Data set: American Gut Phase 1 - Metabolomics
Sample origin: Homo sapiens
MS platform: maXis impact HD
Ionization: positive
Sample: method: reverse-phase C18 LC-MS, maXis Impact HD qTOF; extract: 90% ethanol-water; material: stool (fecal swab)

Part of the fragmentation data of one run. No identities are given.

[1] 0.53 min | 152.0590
89.0588 100
103.9566 7
107.0654 6
111.0106 7
113.0059 5
125.0464 5
128.0165 7
129.9793 6
133.0021 6
133.0868 18
134.0878 5
134.9442 5
135.0265 6
139.0535 5
152.0577 38

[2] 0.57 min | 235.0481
99.9842 11
100.9906 10
115.0379 6
124.0859 10
124.9873 7
125.9012 9
128.1123 10
137.9645 7
138.0154 7
145.0168 10
149.0102 8
163.0298 35
174.0190 16
181.0395 38
187.0239 5
189.0464 37
190.0510 10
207.0291 9
207.0551 63
208.0590 8
218.1265 5
225.0344 8
225.0641 38
226.0638 8
235.0497 100

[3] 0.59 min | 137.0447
109.0573 6
118.9458 11
119.0359 7
122.0420 7
123.0466 6
137.0465 100

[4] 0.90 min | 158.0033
84.9583 9
88.9816 12
96.0223 11
96.9997 9
106.9914 16
114.9771 12
123.0462 9
125.0036 100
128.9500 6
133.9799 10
146.9652 7
158.0016 8

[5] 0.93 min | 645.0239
208.9224 43
290.0789 90
307.8234 48
334.8128 50
349.0009 85
357.9250 90
381.1438 58
414.0039 43
422.0905 43
422.8938 45
446.1543 43
447.4741 100
500.9793 50
503.0847 95
517.8974 60
536.4750 78
546.1180 68
551.4739 43
562.6960 50
575.0544 60
599.8635 70
605.0311 45
610.0170 50
615.2144 48
622.0319 45
641.5027 62
642.2981 55
642.9796 95
643.3445 40

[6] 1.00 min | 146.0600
98.9891 6
114.9425 8
117.0476 11
121.9664 8
126.0404 9
128.0486 8
128.9402 7
132.0385 11
142.0366 5
146.0620 100

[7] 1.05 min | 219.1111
124.0771 6
130.0424 7
131.0288 7
148.0180 5
175.0587 7
176.9300 9
184.0246 9
186.9324 6
188.9246 6
191.0558 7
201.0821 8
202.0534 7
202.1077 14
202.1447 4
206.9166 6
213.0078 9
216.0714 8
217.1066 100
219.1138 58

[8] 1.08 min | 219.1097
132.0469 9
144.0987 8
148.0660 9
154.9427 5
163.0239 5
176.0389 13
176.9798 8
189.9318 6
191.0538 12
197.0051 6
197.9285 11
202.9351 9
205.9990 9
209.0535 7
217.0550 7
217.1057 100
219.1073 63

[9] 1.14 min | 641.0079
170.9699 16
193.9184 21
197.1264 22
242.1092 17
268.0776 12
291.9263 14
296.9360 19
312.8882 12
315.0521 26
319.9635 12
353.9678 12
359.9701 17
361.8538 15
362.9774 15
371.9865 24
383.1608 23
405.0081 17
413.9595 16
437.6698 11
453.7755 15
461.4156 16
469.1035 11
501.9172 15
516.8116 13
581.1347 28
581.9221 24
593.8666 19
599.9982 28
602.0156 100
622.0403 11
641.0032 58

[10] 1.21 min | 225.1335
84.9607 6
121.0287 36
121.0639 9
142.0325 6
153.0192 14
158.9870 10
159.9706 6
161.9448 5
165.0544 100
166.0584 13
174.9848 9
177.9818 8
179.1253 6
182.9570 10
183.9892 7
201.9956 5
202.9748 8
220.9477 10

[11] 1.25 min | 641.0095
82.0641 18
232.8774 26
261.0938 30
262.9460 27
315.0104 37
330.2860 20
348.9940 25
369.0534 24
377.0926 18
393.9656 17
397.0687 32
398.9792 26
540.0214 16
561.1827 18
580.9396 24
587.4869 19
602.0333 80
631.7611 17
633.1443 25
641.0012 100

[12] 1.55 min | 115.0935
90.9502 58
115.0943 100
